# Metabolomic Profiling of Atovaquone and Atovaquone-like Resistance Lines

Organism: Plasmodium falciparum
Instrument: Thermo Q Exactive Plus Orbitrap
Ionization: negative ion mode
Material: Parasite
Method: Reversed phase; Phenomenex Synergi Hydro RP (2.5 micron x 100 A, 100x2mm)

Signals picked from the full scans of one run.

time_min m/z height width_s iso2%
14.00 203.056 4.9e5 10 -
14.01 185.082 8.1e5 16 -
14.01 171.066 7.9e5 11 -
14.01 156.067 4.9e5 8 -
14.01 165.019 4.6e5 6 -
14.01 200.129 3.8e5 14 -
14.02 199.098 5.0e5 5 -
14.07 141.056 3.5e5 35 -
14.08 175.097 8.1e6 8 1
14.08 161.082 1.2e6 8 -
14.08 144.045 9.1e5 12 -
14.13 145.087 3.4e7 9 1
14.15 313.163 1.0e6 6 -
14.15 291.181 3.7e5 6 -
14.15 189.094 3.6e5 10 -
14.16 227.090 2.6e6 11 -
14.16 213.075 4.0e5 12 -
14.18 286.239 5.6e6 11 1
14.18 173.082 4.3e6 26 1
14.19 363.120 4.3e5 6 -
14.23 143.035 1.3e7 7 1
14.23 355.260 5.0e5 10 -
14.23 212.166 3.5e5 10 -
14.28 158.082 9.7e5 12 -
14.28 226.145 5.3e5 33 -
14.28 182.988 5.3e5 26 -
14.31 259.166 4.3e5 11 -
14.34 272.114 1.2e6 8 -
14.34 228.124 9.5e5 9 -
14.36 211.098 4.1e5 10 -
14.36 232.155 3.5e5 32 -
14.37 268.119 1.2e6 8 -
14.41 185.082 7.0e5 32 -
14.41 170.119 5.6e5 69 -
14.47 127.076 4.7e5 48 -
14.48 208.134 1.7e6 10 -
14.51 293.179 5.7e5 175 -
14.51 302.161 3.7e5 12 -
14.60 198.113 6.8e5 54 -
14.61 169.087 4.3e5 9 -
14.63 224.056 4.2e5 6 -
14.68 323.109 3.2e5 10 -
14.69 203.110 8.2e5 13 -
14.69 446.349 4.2e5 7 -
14.69 265.127 3.2e5 14 -
14.70 358.224 8.4e5 12 -
14.70 129.056 7.7e5 10 -
14.71 369.177 3.5e5 12 -
14.72 159.102 1.3e8 9 1
14.72 319.213 7.2e6 7 1
14.72 241.106 4.0e6 10 -
14.72 341.195 3.5e6 6 1
14.72 327.198 1.0e6 6 -
14.72 239.090 6.6e5 9 -
14.72 195.079 3.4e5 10 -
14.72 259.136 3.3e5 10 -
14.73 157.087 1.4e7 9 1
14.73 339.179 5.6e5 7 -
14.73 205.105 5.3e5 10 -
14.73 217.061 5.0e5 9 36
14.73 317.197 3.3e5 6 -
14.74 388.271 3.0e6 12 2
14.74 403.281 4.0e5 9 -
14.78 288.182 4.7e6 16 1
14.79 111.082 5.7e5 8 -
14.79 384.239 4.8e5 6 -
14.80 155.072 7.8e6 8 1
14.80 156.103 1.5e6 60 -
14.80 345.276 4.4e5 12 -
14.81 187.097 1.5e6 12 -
14.81 143.108 6.3e5 9 -
14.84 165.019 2.4e6 8 -
14.87 305.197 8.0e5 9 -
14.88 145.087 2.8e7 11 1
14.88 374.255 6.2e5 12 -
14.95 144.067 3.2e6 7 -
14.95 186.113 6.6e5 11 -
14.95 226.070 4.0e5 8 -
14.99 225.113 9.8e5 8 -
15.01 168.103 5.3e5 10 -
15.05 175.097 5.9e6 8 1
15.09 170.082 8.2e6 7 1
15.10 159.066 5.8e5 16 -
15.15 171.066 1.4e6 8 -
15.15 274.166 1.2e6 29 -
15.15 153.103 9.3e5 10 -
15.20 154.124 8.2e5 9 -
15.20 286.166 4.8e5 11 -
15.20 154.051 3.6e5 6 -
15.20 303.193 3.5e5 11 -
15.23 226.145 6.5e5 19 -
15.26 162.982 1.3e6 7 -
15.26 118.993 5.7e5 7 -
15.27 314.234 3.8e5 9 -
15.28 246.171 6.9e5 11 -
15.31 244.155 3.9e6 8 1
15.31 185.082 6.7e5 10 -
15.31 195.150 3.3e5 11 -
15.32 264.137 1.3e6 15 32
15.32 140.072 8.2e5 8 -
15.32 141.092 5.1e5 21 -
15.36 174.113 1.0e6 11 -
15.36 228.160 7.4e5 19 -
15.38 129.092 7.3e5 9 -
15.38 127.076 3.5e5 14 -
15.42 171.066 1.3e6 9 -
15.42 169.087 4.8e5 16 -
15.43 300.254 3.5e5 12 -
15.43 290.197 3.4e5 15 -
15.46 212.166 3.2e5 7 -
15.47 184.098 5.2e5 13 -
15.51 286.239 7.8e6 9 1
15.51 253.217 4.0e5 79 -
15.63 256.228 5.9e5 9 -
15.79 272.114 6.0e5 7 -
15.81 399.323 6.0e5 14 3
16.05 388.271 4.2e5 17 -
16.06 319.213 3.3e6 8 1
16.06 341.195 1.4e6 7 1
16.11 517.422 6.9e5 17 5
16.12 286.239 1.8e6 13 1
16.14 406.281 4.4e5 9 3
16.21 355.261 1.1e6 10 2
16.25 357.312 1.5e6 15 2
16.25 393.289 4.7e5 15 31
16.27 268.228 3.2e5 17 -
16.42 285.255 4.3e5 17 -
16.42 345.276 4.1e5 18 -
16.50 294.133 7.7e5 9 -
16.64 254.140 3.7e5 8 -
16.69 286.239 2.8e6 10 1
16.69 406.279 7.1e5 18 -
16.69 324.254 3.9e5 10 -
16.69 405.283 3.4e5 18 -
16.70 302.260 3.4e5 11 -
16.73 300.254 2.4e7 11 -
16.73 459.380 6.4e5 9 4
16.73 382.258 4.9e5 11 -
16.73 601.516 3.9e5 7 7
16.75 310.238 1.2e6 10 2
16.76 317.244 1.0e6 10 -
16.81 529.422 8.7e5 9 5
16.82 288.182 6.0e6 10 1
16.82 264.137 7.1e5 13 34
16.86 274.166 6.3e5 11 -
16.87 270.244 3.3e6 17 1
16.87 499.412 4.5e5 12 5
16.87 429.370 4.3e5 16 4
16.91 284.223 1.5e6 12 1
16.94 284.187 3.8e5 10 -
17.00 272.187 7.8e5 11 -
17.15 399.323 3.7e6 11 3
17.15 375.278 2.1e6 10 32
17.15 385.307 7.3e5 12 -
17.15 258.135 4.8e5 10 -
17.16 339.302 7.5e5 12 -
17.19 359.255 3.6e5 17 -
17.21 252.160 3.6e5 10 -
17.26 264.197 5.6e5 8 -
17.27 353.281 1.7e6 14 -
17.29 422.303 8.5e5 7 3
17.29 552.438 4.1e5 7 6
17.30 294.132 5.9e5 7 -
17.30 439.281 4.9e5 7 -
17.32 274.202 1.5e6 14 -
17.34 299.270 3.5e5 13 -
17.35 359.292 9.8e5 13 2
17.35 282.171 4.3e5 10 -
17.38 270.244 2.7e6 9 1
17.39 260.150 3.8e5 10 -
17.44 282.244 3.2e5 7 -
17.46 278.116 4.0e5 8 31
17.47 254.140 4.4e6 6 1
17.47 284.187 3.8e5 7 -
17.49 300.254 1.1e7 6 1
17.52 469.292 1.5e6 6 4
17.53 436.318 1.1e6 8 -
17.53 527.406 6.7e5 6 5
17.53 441.334 6.3e5 9 -
17.53 457.328 4.1e5 10 5
17.53 549.388 3.7e5 6 -
17.54 385.271 9.9e5 10 3
17.54 566.454 9.1e5 9 5
17.54 439.318 6.6e5 7 -
17.56 288.162 5.2e5 9 55
17.56 718.396 3.6e5 5 -
17.57 453.297 4.0e7 6 5
17.57 475.279 1.3e7 6 4
17.57 423.287 1.3e6 6 4
17.57 724.413 9.8e5 6 8
17.57 322.133 6.6e5 9 -
17.57 309.151 5.6e5 11 -
17.58 262.121 5.8e5 9 34
17.59 284.103 7.1e5 9 30
17.60 308.148 3.7e6 11 -
17.60 331.173 6.8e5 13 25
17.60 386.255 5.7e5 12 -
17.60 436.220 2.0e6 12 7
17.60 332.169 1.4e6 13 2
17.60 507.344 7.3e5 7 4
17.60 525.354 4.7e5 12 -
17.60 465.297 3.6e5 7 -
17.60 390.151 3.4e5 13 -
17.60 294.132 3.2e5 13 -
17.61 455.312 1.0e6 10 -
17.61 442.206 6.0e5 5 -
17.62 499.303 5.0e5 6 -
17.63 468.344 4.8e5 8 -
17.64 253.156 1.5e6 6 -
17.64 353.281 5.6e5 8 -
17.70 398.032 3.3e5 6 -
17.71 509.360 1.7e6 7 5
17.73 282.207 4.4e6 8 1
17.73 342.229 1.8e6 7 2
17.73 318.184 1.1e6 8 34
17.74 328.213 3.2e5 8 -
17.78 583.469 4.9e5 6 6
17.79 343.260 7.3e5 11 -
17.79 292.192 3.3e5 8 -
17.80 406.279 5.3e5 7 -
17.80 382.258 3.4e5 8 -
17.82 300.254 1.6e7 7 1
17.82 510.329 6.2e5 8 6
17.82 401.338 5.5e5 12 -
17.83 266.176 1.3e6 6 -
17.83 567.474 3.4e5 7 -
17.85 284.259 2.9e7 8 1
17.85 270.135 1.4e6 5 -
17.85 366.262 1.3e6 9 -
17.85 345.281 6.7e5 8 -
17.85 390.284 6.1e5 8 -
17.85 443.385 5.4e5 8 -
17.85 511.411 3.7e5 6 -
17.86 346.277 2.7e6 8 8
17.86 494.334 1.3e6 9 6
17.86 569.526 8.3e5 5 7
17.86 380.247 4.2e5 8 6
17.86 591.508 3.4e5 5 8
17.90 298.202 1.4e6 6 -
17.90 497.432 4.1e5 7 -
17.91 513.427 8.2e5 8 5
17.91 428.313 6.1e5 8 -
17.93 272.187 5.2e5 12 -
17.94 288.181 2.6e6 8 -
17.95 340.213 1.5e6 9 -
17.96 485.323 6.2e5 6 -
17.97 452.251 4.3e5 8 6
17.98 324.143 3.4e5 8 -
18.00 452.215 9.6e5 8 3
18.04 300.182 3.3e5 7 -
18.04 369.177 3.2e5 10 -
18.08 443.313 1.0e6 7 4
18.09 468.308 5.6e5 5 6
18.10 452.266 6.7e5 6 -
18.10 455.312 5.6e5 9 -
18.12 453.297 1.5e7 5 4
18.12 331.173 3.6e5 8 30
18.13 475.279 5.1e6 6 4
18.13 308.148 2.4e6 8 -
18.13 441.333 1.2e6 6 4
18.13 469.328 9.7e5 8 3
18.13 724.413 5.9e5 5 8
18.13 456.308 5.7e5 5 -
18.13 480.226 5.6e5 9 12
18.13 298.943 4.1e5 5 -
18.13 525.354 4.1e5 9 -
18.13 284.103 3.7e5 8 26
18.14 332.169 7.5e5 8 4
18.15 274.202 1.3e6 8 -
18.17 436.220 1.2e7 9 6
18.18 258.171 2.0e6 6 -
18.18 274.166 3.9e5 6 -
18.19 270.171 1.3e6 7 -
18.19 258.135 1.0e6 5 -
18.19 467.313 8.0e5 4 -
18.19 270.091 5.6e5 14 -
18.19 489.295 4.0e5 5 -
18.19 418.264 3.8e5 5 -
18.19 294.171 3.7e5 12 -
18.21 450.235 2.4e6 5 6
18.22 437.302 1.6e6 9 4
18.22 351.167 1.1e6 10 6
18.22 264.197 5.7e5 7 -
18.22 251.132 5.0e5 6 -
18.22 322.164 3.2e5 6 -
18.23 451.318 7.5e5 5 4
18.28 270.089 1.9e6 8 -
18.28 421.308 7.7e5 5 -
18.28 351.265 7.4e5 7 -
18.28 292.153 7.4e5 7 -
18.33 282.171 9.8e5 8 -
18.33 267.208 3.6e5 7 -
18.34 297.120 3.6e5 15 -
18.35 269.088 1.2e7 16 -
18.35 271.085 8.9e5 16 -
18.35 255.073 5.3e5 15 7
18.36 453.297 4.5e5 6 -
18.36 438.235 4.3e5 6 -
18.36 286.166 4.1e5 14 -
18.37 298.202 6.1e6 7 1
18.37 311.198 3.3e6 6 1
18.37 439.219 1.0e6 5 7
18.37 508.277 4.2e5 5 -
18.40 453.246 8.5e5 5 6
18.41 473.323 4.5e5 5 -
18.42 470.324 6.3e5 6 -
18.42 487.350 3.6e5 5 -
18.43 268.192 9.4e5 12 -
18.44 330.229 4.1e5 13 -
18.46 343.260 5.5e5 8 -
18.47 313.213 4.0e5 9 -
18.48 268.156 1.2e6 7 -
18.48 258.171 9.1e5 7 -
18.51 280.192 2.4e6 7 2
18.54 256.156 1.4e6 8 -
18.54 267.208 4.4e5 7 -
18.54 302.197 7.5e5 11 -
18.58 295.203 7.9e5 9 -
18.61 399.323 4.1e6 7 3
18.61 339.302 1.3e6 8 -
18.61 375.279 1.2e6 8 32
18.61 264.197 1.2e6 9 -
18.61 342.301 1.1e6 6 -
18.61 413.302 5.6e5 6 -
18.61 306.192 3.8e5 6 -
18.61 385.307 3.7e5 8 -
18.61 312.182 3.6e5 38 -
18.61 566.454 3.2e5 6 -
18.62 453.370 4.9e5 8 -
18.66 312.218 6.6e5 17 -
18.66 252.161 3.6e5 20 -
18.67 580.470 3.3e5 5 -
18.68 298.275 7.4e5 10 -
18.68 281.249 7.4e5 177 -
18.68 481.401 5.4e5 6 -
18.68 367.297 4.1e5 20 -
18.68 394.976 3.7e5 6 -
18.68 346.185 3.7e5 6 -
18.68 322.164 3.6e5 6 -
18.69 316.213 1.3e6 7 -
18.69 253.145 4.4e5 7 -
18.69 790.166 3.4e5 5 -
18.72 328.286 8.0e5 12 -
18.73 296.187 5.0e6 8 1
18.75 424.307 3.4e5 7 -
18.77 342.229 1.6e6 10 -
18.77 343.260 1.3e6 8 -
18.77 318.905 7.5e5 6 49
18.77 316.908 5.7e5 6 -
18.83 310.275 5.6e5 6 -
18.84 366.301 1.2e6 6 -
18.84 371.255 3.9e5 9 -
18.86 282.207 3.7e6 7 1
18.86 282.171 8.7e5 15 -
18.86 266.176 5.4e5 17 -
18.86 327.229 5.2e5 8 -
18.86 342.301 5.1e5 6 -
18.86 326.197 4.9e5 21 -
18.87 315.265 7.2e5 7 -
18.87 315.229 4.5e5 13 -
18.87 357.240 3.2e5 10 -
18.88 359.255 7.3e5 7 -
18.89 317.200 1.2e6 6 35
18.89 335.211 7.3e5 6 29
18.91 281.223 6.7e6 6 1
18.91 375.278 6.3e5 9 34
18.91 334.250 5.3e5 6 -
18.92 399.323 1.7e6 10 -
18.92 329.245 4.6e5 7 -
18.93 359.292 4.4e5 10 -
18.93 840.163 6.4e5 5 -
18.93 638.953 6.0e5 5 -
18.93 319.216 4.1e5 8 30
18.94 310.202 4.3e6 6 1
18.94 298.202 2.5e6 8 -
18.94 328.286 1.1e6 6 -
18.95 385.271 4.0e6 8 2
18.95 314.197 7.8e5 8 -
18.97 381.276 3.3e5 8 -
18.98 312.291 3.0e6 6 2
18.98 397.307 4.6e5 7 -
18.98 374.308 4.3e5 6 -
18.98 373.263 3.9e5 7 -
18.98 284.187 3.6e5 51 -
19.01 365.245 4.3e5 13 -
19.01 294.171 3.2e5 24 -
19.02 326.234 2.9e6 6 2
19.02 354.229 2.4e6 6 2
19.02 266.212 8.3e5 6 -
19.02 424.355 4.0e5 12 -
19.02 330.184 3.4e5 6 39
19.02 444.973 3.4e5 5 -
19.02 302.189 3.3e5 6 -
19.04 320.200 4.4e5 20 -
19.05 280.192 2.5e6 8 -
19.05 344.244 1.0e6 23 -
19.05 340.213 1.0e6 16 -
19.05 284.223 6.1e5 8 -
19.05 328.213 5.3e5 56 -
19.05 316.249 4.7e5 7 -
